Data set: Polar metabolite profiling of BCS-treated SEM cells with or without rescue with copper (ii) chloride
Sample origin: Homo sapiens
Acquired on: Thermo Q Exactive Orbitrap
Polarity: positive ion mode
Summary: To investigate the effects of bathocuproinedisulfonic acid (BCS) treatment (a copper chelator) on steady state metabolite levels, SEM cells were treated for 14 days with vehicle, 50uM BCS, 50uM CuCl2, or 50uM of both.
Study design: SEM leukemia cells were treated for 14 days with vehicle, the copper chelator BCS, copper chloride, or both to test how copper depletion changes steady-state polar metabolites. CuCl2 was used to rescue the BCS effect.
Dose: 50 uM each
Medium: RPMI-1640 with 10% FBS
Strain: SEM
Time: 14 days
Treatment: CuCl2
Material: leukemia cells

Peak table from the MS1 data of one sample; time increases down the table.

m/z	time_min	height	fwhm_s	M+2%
90.094	13.98	2.2e5	20	-
84.081	13.98	8.5e4	21	-
136.100	14.01	2.6e5	18	-
137.116	14.01	2.1e5	21	-
366.213	14.01	1.1e5	17	-
828.419	14.01	8.8e4	23	-
177.109	14.03	1.5e5	20	-
199.091	14.08	1.7e5	17	-
828.252	14.08	6.7e4	35	-
714.554	14.11	1.3e5	14	-
709.786	14.11	1.3e5	41	-
779.693	14.11	8.5e4	12	-
247.226	14.11	6.0e4	271	-
714.470	14.13	8.7e4	27	-
618.194	14.24	6.1e4	11	-
712.215	14.26	1.5e5	33	-
714.890	14.26	1.4e5	12	-
382.875	14.29	7.8e4	218	-
195.138	14.29	7.3e4	253	-
830.751	14.29	6.7e4	9	-
400.886	14.31	9.7e4	249	-
710.503	14.34	7.5e4	11	-
126.055	14.34	6.0e4	33	-
714.723	14.36	1.1e5	17	-
709.642	14.36	6.4e4	18	-
133.086	14.39	6.2e4	430	-
391.959	14.41	1.2e5	308	-
828.085	14.41	8.7e4	18	-
179.064	14.44	7.2e4	265	-
175.111	14.46	5.9e5	24	-
175.112	14.46	4.5e5	24	-
202.180	14.46	3.3e5	617	-
218.186	14.46	2.8e5	125	-
70.065	14.46	2.5e5	12	-
175.109	14.46	2.1e5	30	-
253.096	14.46	1.7e5	23	-
621.439	14.46	1.7e5	9	-
157.108	14.46	1.2e5	21	-
122.084	14.46	9.2e4	26	-
111.055	14.46	8.3e4	495	-
130.097	14.49	6.5e5	26	-
219.083	14.49	3.1e5	18	-
116.071	14.49	3.0e5	30	-
187.131	14.49	1.5e5	21	-
328.010	14.49	1.2e5	279	-
386.205	14.49	1.1e5	17	-
87.104	14.49	8.1e4	64	-
221.138	14.49	6.1e4	377	-
277.200	14.49	5.9e4	255	-
197.101	14.51	6.6e5	21	-
175.127	14.51	5.3e5	24	-
175.129	14.51	2.6e5	17	-
138.105	14.51	2.5e5	12	-
185.118	14.51	2.4e5	14	-
185.138	14.51	1.3e5	21	-
712.071	14.51	1.1e5	56	-
175.107	14.51	1.1e5	23	-
169.122	14.51	1.0e5	475	-
391.051	14.51	9.8e4	15	-
173.999	14.51	9.1e4	24	-
238.115	14.51	8.2e4	21	-
223.096	14.51	7.0e4	301	-
175.135	14.51	7.0e4	17	-
213.075	14.51	6.7e4	18	-
179.107	14.51	6.7e4	262	-
235.056	14.51	6.2e4	14	-
175.125	14.54	4.4e5	21	-
207.109	14.54	3.3e5	18	-
70.065	14.54	2.9e5	14	-
185.134	14.54	2.0e5	18	-
179.091	14.54	7.8e4	32	-
263.104	14.54	7.7e4	29	-
827.918	14.54	7.5e4	30	-
155.070	14.54	6.4e4	265	-
175.097	14.54	5.9e4	32	-
184.130	14.56	4.7e5	24	-
167.103	14.56	2.7e5	24	-
712.358	14.56	1.6e5	18	-
294.226	14.56	7.6e4	339	-
176.249	14.56	6.8e4	26	-
684.196	14.56	6.2e4	129	-
177.123	14.59	2.7e5	24	-
714.638	14.59	1.9e5	8	-
229.091	14.59	1.2e5	21	-
175.131	14.59	1.1e5	23	-
286.248	14.59	8.7e4	65	-
623.314	14.59	6.8e4	24	-
172.141	14.59	6.7e4	91	-
256.175	14.59	5.9e4	15	-
75.075	14.61	1.3e5	24	-
185.119	14.64	2.7e5	23	-
175.104	14.64	8.0e4	18	-
157.086	14.64	7.8e4	45	-
428.035	14.64	7.2e4	17	-
372.317	14.66	6.4e4	475	-
129.147	14.69	6.6e4	235	-
710.215	14.71	1.8e5	14	-
367.092	14.71	1.6e5	64	-
457.303	14.71	6.1e4	49	-
171.102	14.76	6.9e4	93	-
